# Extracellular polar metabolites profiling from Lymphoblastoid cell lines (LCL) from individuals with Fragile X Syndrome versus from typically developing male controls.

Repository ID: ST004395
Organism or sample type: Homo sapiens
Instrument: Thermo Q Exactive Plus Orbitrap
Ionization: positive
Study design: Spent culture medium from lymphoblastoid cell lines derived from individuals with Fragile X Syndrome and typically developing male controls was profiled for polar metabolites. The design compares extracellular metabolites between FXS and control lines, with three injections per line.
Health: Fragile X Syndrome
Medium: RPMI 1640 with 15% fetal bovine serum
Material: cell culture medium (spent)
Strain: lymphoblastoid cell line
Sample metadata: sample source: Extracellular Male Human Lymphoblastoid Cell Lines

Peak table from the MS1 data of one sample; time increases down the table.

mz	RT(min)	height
323.081	8.50	2.1e5
321.033	8.50	1.9e5
120.045	8.50	1.5e5
345.075	8.50	1.5e5
267.097	8.50	1.4e5
157.097	8.50	7.2e4
198.017	8.50	7.1e4
106.087	8.50	7.1e4
182.092	8.50	5.6e4
97.084	8.52	1.5e5
196.057	8.52	1.5e5
343.015	8.52	1.3e5
117.066	8.52	1.2e5
287.083	8.52	1.1e5
331.059	8.52	1.1e5
366.031	8.52	1.1e5
226.116	8.52	9.3e4
309.065	8.55	1.2e5
576.192	8.55	1.0e5
198.007	8.55	1.0e5
101.108	8.55	9.9e4
144.102	8.55	9.7e4
74.099	8.55	8.0e4
192.999	8.55	6.8e4
150.055	8.55	6.1e4
186.008	8.55	4.9e4
128.954	8.57	1.1e5
138.055	8.57	7.9e4
211.028	8.57	7.0e4
151.086	8.57	5.6e4
271.077	8.59	8.8e4
228.232	8.59	6.1e4
214.006	8.62	8.9e4
302.083	8.62	6.6e4
324.065	8.64	7.9e4
264.119	8.64	5.7e4
358.015	8.64	5.5e4
338.080	8.64	5.3e4
265.069	8.67	3.0e5
438.201	8.67	2.5e5
111.069	8.67	1.0e5
383.040	8.67	8.9e4
164.082	8.67	5.6e4
568.183	8.67	5.4e4
181.108	8.69	2.3e5
228.111	8.69	2.0e5
157.061	8.69	1.8e5
361.046	8.69	1.6e5
138.066	8.69	1.0e5
152.082	8.69	8.6e4
709.513	8.69	8.3e4
180.077	8.69	7.6e4
384.114	8.69	6.9e4
203.012	8.69	6.8e4
207.998	8.69	6.4e4
99.100	8.69	5.7e4
212.212	8.69	5.4e4
101.116	8.69	4.7e4
361.059	8.71	2.1e5
209.103	8.71	1.5e5
279.159	8.71	1.3e5
264.059	8.71	1.3e5
247.002	8.71	1.1e5
381.031	8.71	7.7e4
82.053	8.71	6.7e4
291.949	8.71	6.3e4
309.128	8.71	5.0e4
93.045	8.74	3.3e5
161.128	8.74	2.6e5
85.029	8.74	2.6e5
203.114	8.74	2.1e5
245.006	8.74	1.9e5
375.010	8.74	1.6e5
394.997	8.74	1.4e5
224.066	8.74	7.1e4
190.126	8.74	6.2e4
250.093	8.74	6.2e4
373.015	8.76	3.9e5
131.034	8.76	3.1e5
130.045	8.76	2.9e5
122.081	8.76	2.8e5
140.986	8.76	1.8e5
125.107	8.76	1.3e5
145.097	8.76	8.4e4
146.117	8.76	7.7e4
381.078	8.76	7.4e4
845.368	8.76	5.9e4
383.027	8.76	4.9e4
76.040	8.78	3.8e5
204.134	8.78	3.1e5
157.074	8.78	3.0e5
201.017	8.78	2.2e5
868.366	8.78	2.2e5
353.028	8.78	2.2e5
257.128	8.78	1.8e5
238.045	8.78	1.4e5
912.594	8.78	1.3e5
226.037	8.78	1.2e5
359.049	8.78	1.2e5
89.108	8.78	1.1e5
352.030	8.78	9.9e4
299.036	8.78	9.8e4
219.097	8.78	8.8e4
340.066	8.78	8.3e4
85.042	8.78	8.2e4
252.082	8.78	7.0e4
114.105	8.78	7.0e4
198.124	8.78	7.0e4
116.962	8.78	6.5e4
216.063	8.81	1.6e5
139.011	8.81	1.6e5
211.056	8.81	1.5e5
318.085	8.81	1.4e5
235.129	8.81	1.2e5
84.048	8.81	1.2e5
319.080	8.81	1.2e5
119.058	8.81	1.1e5
120.081	8.81	1.1e5
374.012	8.81	1.0e5
100.051	8.81	1.0e5
130.097	8.81	9.4e4
214.012	8.81	8.3e4
158.093	8.81	6.8e4
341.062	8.81	6.4e4
182.084	8.81	6.0e4
148.065	8.83	3.5e5
101.035	8.83	1.9e5
148.069	8.83	1.4e5
126.128	8.83	8.4e4
339.012	8.83	7.8e4
166.097	8.83	5.2e4
117.074	8.83	4.8e4
399.144	8.86	1.8e5
164.092	8.86	1.8e5
83.022	8.86	1.7e5
262.050	8.86	1.5e5
221.025	8.86	1.4e5
291.118	8.86	1.3e5
215.018	8.86	1.2e5
215.114	8.86	1.1e5
259.140	8.86	6.4e4
161.096	8.86	4.8e4
115.087	8.88	3.2e5
337.017	8.88	1.8e5
358.999	8.88	1.7e5
206.055	8.88	1.3e5
133.097	8.88	1.2e5
98.060	8.88	1.0e5
347.043	8.88	6.5e4
143.118	8.88	5.8e4
150.055	8.88	5.4e4
88.095	8.88	5.4e4
560.077	8.88	5.1e4
144.065	8.90	3.4e5
177.062	8.90	3.0e5
303.067	8.90	1.1e5
325.049	8.90	1.1e5
230.023	8.90	9.9e4
181.014	8.90	5.5e4
174.149	8.90	5.1e4
74.024	8.93	1.1e5
227.010	8.93	1.1e5
141.066	8.93	1.0e5
177.100	8.93	8.8e4
124.112	8.93	6.6e4
182.022	8.93	5.8e4
247.140	8.93	4.9e4
179.126	8.93	4.1e4
187.001	8.95	2.9e5
124.041	8.95	1.9e5
220.067	8.95	1.9e5
323.002	8.95	1.9e5
344.983	8.95	1.8e5
141.983	8.95	1.3e5
333.027	8.95	1.2e5
247.212	8.95	1.2e5
188.996	8.95	1.2e5
232.986	8.95	1.0e5
346.979	8.95	7.1e4
231.988	8.95	6.9e4
160.073	8.95	6.5e4
366.965	8.95	5.4e4
169.097	8.95	4.4e4
274.012	8.95	4.0e4
367.120	8.95	3.8e4
117.066	8.95	3.8e4
180.138	8.95	3.8e4
230.991	8.98	2.9e5
228.027	8.98	2.5e5
199.990	8.98	1.2e5
311.033	8.98	1.2e5
289.051	8.98	9.7e4
152.070	8.98	9.6e4
324.997	8.98	8.3e4
252.973	8.98	8.3e4
197.041	8.98	7.0e4
137.071	8.98	5.8e4
912.796	8.98	5.4e4
355.009	8.98	5.2e4
83.086	8.98	4.7e4
